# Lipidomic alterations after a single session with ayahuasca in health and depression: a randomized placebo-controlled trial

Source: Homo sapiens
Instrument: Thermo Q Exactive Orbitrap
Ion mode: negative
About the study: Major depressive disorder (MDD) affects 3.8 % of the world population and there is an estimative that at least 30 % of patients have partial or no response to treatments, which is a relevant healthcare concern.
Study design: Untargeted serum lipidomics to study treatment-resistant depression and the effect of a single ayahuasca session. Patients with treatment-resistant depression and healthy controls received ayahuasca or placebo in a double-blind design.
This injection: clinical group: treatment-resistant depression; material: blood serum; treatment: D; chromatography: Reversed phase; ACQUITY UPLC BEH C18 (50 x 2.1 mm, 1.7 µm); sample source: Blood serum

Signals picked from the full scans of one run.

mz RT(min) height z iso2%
423.2603 10.27 1.6e5 - -
371.1710 10.29 1.6e5 - -
141.0108 10.30 3.4e5 - -
407.2826 10.30 2.4e5 - -
328.9588 10.30 2.2e5 - -
140.9730 10.30 2.0e5 - -
146.9629 10.30 1.6e5 - -
215.0100 10.31 2.0e5 - -
317.1969 10.31 1.8e5 - -
255.9606 10.31 1.4e5 - -
465.5774 10.31 1.3e5 - -
141.0225 10.32 3.7e5 - -
478.9855 10.32 2.9e5 - -
538.3916 10.32 2.0e5 - -
665.6096 10.32 1.8e5 - -
227.1654 10.32 1.8e5 - -
363.0423 10.33 2.5e5 - -
353.9294 10.35 3.4e5 - -
360.0172 10.35 2.0e5 - -
389.0766 10.36 4.2e5 - -
401.2182 10.36 3.0e5 - -
257.1396 10.36 2.8e5 - -
697.3272 10.36 2.7e5 - -
172.1424 10.36 2.4e5 - -
465.3519 10.36 2.4e5 - -
389.1816 10.36 2.3e5 - -
449.0981 10.36 2.2e5 - -
209.9689 10.36 1.8e5 - -
742.2988 10.37 3.8e5 - -
375.2936 10.37 2.8e5 - -
331.1400 10.37 2.5e5 - -
922.5789 10.37 2.5e5 - -
144.1110 10.37 2.0e5 - -
973.7837 10.39 4.2e5 - -
318.0369 10.39 3.4e5 - -
290.8835 10.39 3.2e5 - -
178.9430 10.39 1.8e5 - -
331.1765 10.39 1.8e5 - -
116.9209 10.39 1.5e5 - -
465.3352 10.40 3.8e5 - -
765.3408 10.40 3.0e5 - -
369.3010 10.40 2.8e5 - -
287.9116 10.40 2.8e5 - -
572.8232 10.40 2.8e5 - -
435.8608 10.40 2.3e5 - -
299.1498 10.40 2.3e5 - -
500.9166 10.40 2.2e5 - -
269.0130 10.40 2.2e5 - -
508.8128 10.40 1.5e5 - -
768.3155 10.42 4.5e5 1 -
802.2642 10.42 3.1e5 - -
364.8889 10.42 2.2e5 - -
512.8554 10.42 2.2e5 - -
483.0017 10.42 2.2e5 - -
371.1705 10.42 2.1e5 - -
113.0608 10.42 2.0e5 - -
415.8866 10.42 1.7e5 - -
156.9441 10.43 3.8e5 - -
338.9136 10.43 3.5e5 - -
300.0806 10.43 2.8e5 - -
298.1566 10.43 2.7e5 - -
417.3225 10.43 2.7e5 - -
156.9984 10.43 2.3e5 - -
375.2027 10.43 2.1e5 - -
621.2077 10.44 3.6e5 - -
253.2173 10.44 2.8e5 - -
531.2832 10.45 3.9e5 - -
556.8570 10.45 3.7e5 - -
396.9828 10.45 3.6e5 - -
695.6300 10.45 3.0e5 - -
334.9385 10.45 3.0e5 - -
437.2763 10.45 2.9e5 - -
314.8734 10.45 2.9e5 - -
418.9545 10.45 2.5e5 - -
300.9122 10.45 2.4e5 - -
676.2926 10.46 3.7e5 - -
304.9642 10.46 3.2e5 - -
203.9999 10.46 1.7e5 - -
743.2952 10.48 4.0e5 - -
350.8501 10.48 3.7e5 - -
415.2338 10.48 3.2e5 - -
661.5259 10.48 3.1e5 - -
330.9472 10.48 2.4e5 - -
660.3714 10.48 1.9e5 - -
643.3554 10.49 4.4e5 - -
314.9156 10.49 3.5e5 - -
661.3477 10.49 3.4e5 - -
332.8840 10.49 3.1e5 - -
472.9169 10.49 3.1e5 - -
437.0252 10.49 3.1e5 - -
469.3115 10.49 2.7e5 - -
550.8400 10.50 3.5e5 - -
471.2812 10.50 2.9e5 - -
126.9872 10.50 2.4e5 - -
382.9152 10.50 2.2e5 - -
733.5660 10.51 4.7e5 - -
314.9805 10.51 3.6e5 - -
312.8990 10.51 3.5e5 - -
510.9186 10.51 3.4e5 - -
602.3107 10.51 2.5e5 - -
216.9175 10.51 2.5e5 - -
464.0161 10.51 2.4e5 - -
635.3245 10.52 4.3e5 - -
663.6295 10.52 4.1e5 - -
407.2825 10.52 3.4e5 - -
490.8188 10.52 3.1e5 - -
376.8911 10.52 2.9e5 - -
187.0976 10.52 2.5e5 - -
228.2049 10.52 2.1e5 - -
124.8492 10.52 2.0e5 - -
459.3275 10.53 3.8e5 - -
387.2027 10.53 2.9e5 - -
650.8003 10.53 2.5e5 - -
364.8890 10.53 2.5e5 - -
241.1445 10.53 2.1e5 - -
413.2208 10.53 2.0e5 - -
689.5575 10.55 4.6e5 - -
375.8943 10.55 4.3e5 - -
445.2576 10.55 4.0e5 - -
255.9489 10.55 3.9e5 - -
750.3039 10.55 3.7e5 - -
203.9908 10.55 3.6e5 - -
301.0108 10.55 3.3e5 - -
159.9756 10.55 3.0e5 - -
689.3084 10.55 2.8e5 - -
557.3013 10.55 2.5e5 - -
552.3645 10.55 2.4e5 - -
719.6558 10.55 2.4e5 - -
294.8884 10.56 3.9e5 - -
336.9519 10.56 3.6e5 - -
268.9015 10.56 3.4e5 - -
203.0298 10.56 3.2e5 - -
549.5254 10.56 3.2e5 - -
597.2179 10.56 3.1e5 - -
416.9418 10.56 2.8e5 - -
769.3659 10.56 2.3e5 - -
449.0980 10.56 2.1e5 - -
561.4522 10.57 4.4e5 - -
284.0304 10.57 3.4e5 - -
259.1552 10.57 2.7e5 - -
379.1560 10.57 2.7e5 - -
438.9669 10.57 2.1e5 - -
535.3860 10.58 4.6e5 1 -
224.0233 10.58 3.4e5 - -
621.4736 10.58 3.4e5 - -
328.9590 10.58 3.1e5 - -
254.9067 10.58 2.7e5 - -
217.1081 10.58 2.6e5 - -
417.3406 10.58 2.5e5 - -
568.3530 10.59 4.7e5 - -
759.5657 10.59 4.3e5 - -
328.8846 10.59 2.7e5 - -
529.2691 10.59 2.4e5 - -
150.0018 10.59 2.3e5 - -
389.2903 10.59 1.8e5 - -
545.4577 10.60 3.7e5 - -
697.3269 10.60 3.6e5 - -
563.2759 10.60 2.7e5 - -
688.3109 10.62 4.3e5 - -
209.0043 10.62 3.9e5 - -
334.9928 10.62 3.2e5 - -
598.9385 10.62 2.6e5 - -
217.0882 10.62 2.5e5 - -
301.0778 10.62 2.3e5 - -
194.9885 10.62 2.2e5 - -
445.2429 10.62 1.8e5 - -
141.0237 10.63 4.0e5 - -
476.9081 10.63 3.3e5 - -
196.9943 10.64 4.0e5 - -
396.8764 10.64 3.4e5 - -
113.0609 10.64 2.9e5 - -
569.3544 10.64 2.8e5 - -
378.9850 10.64 2.7e5 - -
418.9546 10.65 3.3e5 - -
252.9787 10.65 2.4e5 - -
317.1970 10.65 2.3e5 - -
141.0112 10.66 4.6e5 - -
216.0044 10.66 2.7e5 - -
373.0104 10.66 2.6e5 - -
608.4534 10.68 3.3e5 - -
209.9690 10.68 2.5e5 - -
572.8219 10.68 2.4e5 - -
141.0617 10.68 2.4e5 - -
271.2281 10.68 2.3e5 - -
241.1446 10.68 2.2e5 - -
224.9928 10.68 2.0e5 - -
141.0226 10.69 4.5e5 - -
572.8769 10.69 4.2e5 - -
592.9214 10.69 3.3e5 - -
314.8734 10.69 3.3e5 - -
333.1555 10.69 3.0e5 - -
703.6615 10.69 3.0e5 - -
316.9245 10.69 2.9e5 - -
447.3336 10.69 2.9e5 - -
209.9341 10.69 2.5e5 - -
285.2707 10.69 2.5e5 - -
769.3669 10.69 2.4e5 - -
315.9275 10.70 4.4e5 - -
484.3130 10.70 4.1e5 - -
874.3036 10.70 3.5e5 - -
285.0263 10.70 3.1e5 - -
183.0330 10.70 2.9e5 - -
327.2542 10.70 2.9e5 - -
253.2173 10.70 2.8e5 - -
228.0454 10.70 2.5e5 - -
813.3365 10.70 2.3e5 - -
403.2336 10.70 2.3e5 - -
762.5079 10.71 4.5e5 - -
418.9676 10.71 4.1e5 - -
315.1812 10.71 2.9e5 - -
401.9995 10.71 2.7e5 - -
621.0014 10.71 2.6e5 - -
343.1760 10.71 2.4e5 - -
401.1820 10.71 2.0e5 - -
416.9759 10.72 4.5e5 - -
442.9798 10.72 3.1e5 - -
416.9419 10.72 2.9e5 - -
402.9974 10.72 2.7e5 - -
689.3097 10.72 2.6e5 - -
512.8554 10.72 2.4e5 - -
705.6757 10.73 4.3e5 - -
412.9504 10.73 3.9e5 - -
651.5203 10.73 3.7e5 - -
496.8907 10.73 3.6e5 - -
585.3316 10.73 2.6e5 - -
313.2384 10.73 2.4e5 - -
428.9153 10.75 4.7e5 - -
491.2467 10.75 2.7e5 - -
500.9169 10.75 2.7e5 - -
125.0431 10.75 2.5e5 - -
437.0259 10.75 2.2e5 - -
203.9826 10.76 3.7e5 - -
517.3013 10.76 3.6e5 - -
469.0293 10.76 3.5e5 - -
440.9495 10.76 3.1e5 - -
371.1709 10.76 2.9e5 - -
483.0015 10.76 2.7e5 - -
473.2392 10.76 2.3e5 - -
378.9847 10.76 2.3e5 - -
140.9721 10.76 2.2e5 - -
372.8863 10.77 4.2e5 - -
361.1870 10.77 3.0e5 - -
353.9296 10.77 3.0e5 - -
478.9853 10.77 2.9e5 - -
144.1111 10.77 2.2e5 - -
875.3011 10.78 4.2e5 - -
121.9440 10.78 4.0e5 - -
873.3028 10.78 3.8e5 - -
252.9788 10.78 2.9e5 - -
761.7031 10.78 2.8e5 - -
198.9756 10.78 2.6e5 - -
289.1294 10.78 2.3e5 - -
202.9970 10.79 2.7e5 - -
561.3265 10.79 2.4e5 - -
541.3487 10.79 2.2e5 - -
749.7027 10.81 3.0e5 - -
478.9339 10.82 4.3e5 - -
492.9623 10.82 3.7e5 - -
287.0447 10.82 3.1e5 - -
418.9546 10.82 2.8e5 - -
473.2794 10.82 2.7e5 - -
141.0224 10.83 4.3e5 - -
224.9930 10.83 2.2e5 - -
116.9209 10.84 2.3e5 - -
411.3481 10.84 2.1e5 - -
605.4622 10.85 4.1e5 - -
489.2699 10.85 2.3e5 - -
168.9141 10.85 2.2e5 - -
224.0232 10.86 2.6e5 - -
429.2129 10.86 2.2e5 - -
401.9991 10.86 1.9e5 - -
355.0107 10.88 3.6e5 - -
403.2336 10.88 2.6e5 - -
654.5398 10.89 3.6e5 - -
312.9731 10.89 2.5e5 - -
410.4084 10.89 2.2e5 - -
314.9805 10.89 2.1e5 - -
473.2394 10.89 2.1e5 - -
227.0535 10.89 1.6e5 - -
759.4033 10.90 3.5e5 - -
407.2824 10.90 2.3e5 - -
549.3649 10.91 3.3e5 - -
747.7232 10.91 3.2e5 1 -
150.0018 10.91 2.4e5 - -
216.9177 10.91 2.1e5 - -
287.1866 10.91 2.1e5 - -
441.0178 10.91 1.7e5 - -
457.9991 10.92 3.3e5 - -
299.1864 10.92 2.5e5 - -
140.9725 10.92 2.1e5 - -
494.5029 10.94 3.8e5 - -
661.5257 10.94 2.4e5 - -
257.0519 10.95 3.1e5 - -
803.7492 10.95 2.8e5 - -
358.9620 10.95 2.7e5 - -
359.2077 10.95 2.7e5 - -
689.6816 10.95 2.0e5 - -
464.0159 10.96 3.0e5 - -
433.2443 10.96 2.9e5 - -
503.2865 10.96 2.3e5 - -
389.0766 10.96 2.3e5 - -
215.1653 10.96 2.2e5 - -
456.9348 10.97 2.9e5 - -
457.2453 10.97 2.6e5 - -
302.9990 10.98 3.6e5 - -
925.8108 10.98 3.5e5 - -
300.0810 10.98 3.0e5 - -
227.0925 10.98 2.8e5 - -
303.1451 10.98 2.7e5 - -
327.1905 10.98 1.9e5 - -
325.2385 10.99 2.4e5 - -
378.9851 10.99 2.3e5 - -
510.9183 11.01 2.9e5 - -
706.6369 11.01 2.8e5 - -
305.1608 11.01 2.2e5 - -
680.6201 11.02 2.9e5 - -
399.2030 11.02 2.6e5 - -
375.2390 11.02 2.3e5 - -
297.0081 11.03 3.4e5 - -
289.1293 11.03 2.5e5 - -
440.9493 11.03 2.5e5 - -
833.7957 11.03 2.4e5 - -
216.0043 11.04 3.5e5 - -
746.5131 11.04 3.0e5 - -
536.5494 11.05 3.4e5 - -
789.7701 11.05 3.1e5 - -
360.9767 11.05 2.8e5 - -
422.3023 11.05 2.6e5 - -
391.1975 11.05 2.2e5 - -
660.5532 11.07 3.1e5 - -
172.1424 11.07 2.6e5 - -
417.2497 11.07 2.5e5 - -
341.2331 11.07 2.1e5 - -
229.1444 11.08 2.7e5 - -
539.3242 11.08 2.2e5 - -
141.0111 11.10 4.0e5 - -
287.1138 11.10 3.1e5 - -
284.0304 11.10 3.0e5 - -
285.1346 11.10 2.9e5 - -
283.1552 11.10 2.3e5 - -
287.1867 11.10 2.2e5 - -
708.6528 11.11 3.0e5 - -
889.5128 11.11 2.9e5 - -
377.9667 11.11 2.2e5 - -
483.1736 11.11 2.1e5 - -
338.2399 11.12 3.1e5 - -
951.5623 11.12 3.0e5 - -
394.1739 11.12 2.9e5 - -
714.5077 11.12 2.8e5 - -
447.2239 11.12 2.7e5 - -
224.0233 11.12 2.5e5 - -
379.1977 11.12 2.1e5 - -
1003.6068 11.14 3.3e5 - -
702.5965 11.14 3.3e5 - -
306.0266 11.14 3.2e5 - -
248.0800 11.14 2.8e5 - -
915.5584 11.14 2.3e5 - -
206.9945 11.14 2.2e5 - -
919.5685 11.15 3.3e5 - -
418.9676 11.15 3.1e5 - -
485.3080 11.15 2.9e5 - -
1043.5275 11.15 2.4e5 - -
461.2759 11.15 2.0e5 - -
141.0225 11.16 4.2e5 - -
172.1425 11.16 2.5e5 - -
350.9478 11.17 3.6e5 - -
217.0881 11.17 1.7e5 - -
839.5745 11.18 4.6e5 - -
914.5591 11.18 3.9e5 - -
748.5849 11.18 3.6e5 - -
898.6111 11.18 3.5e5 - -
953.5536 11.18 3.5e5 - -
877.5307 11.18 3.4e5 - -
489.2706 11.18 2.6e5 - -
687.5722 11.18 2.5e5 - -
1063.5757 11.18 2.4e5 - -
882.6240 11.20 3.0e5 - -
549.5252 11.20 2.9e5 - -
383.2803 11.20 2.8e5 - -
341.2698 11.20 2.1e5 - -
925.5763 11.21 4.4e5 - -
422.3021 11.21 2.7e5 - -
144.1110 11.21 2.2e5 - -
1075.5921 11.22 3.0e5 - -
853.5388 11.22 2.8e5 - -
881.6212 11.23 4.2e5 - -
255.1603 11.23 1.9e5 - -
961.5524 11.24 4.5e5 1 88
287.0448 11.24 2.4e5 - -
842.5925 11.26 4.2e5 - -
747.5822 11.26 4.1e5 - -
592.6120 11.28 4.0e5 - -
849.6322 11.28 4.0e5 - -
871.5922 11.28 3.7e5 1 -
782.5918 11.28 3.6e5 - -
306.0266 11.28 3.1e5 - -
336.9645 11.28 3.1e5 - -
257.0519 11.28 3.0e5 - -
327.1452 11.28 2.7e5 - -
125.0971 11.28 2.7e5 - -
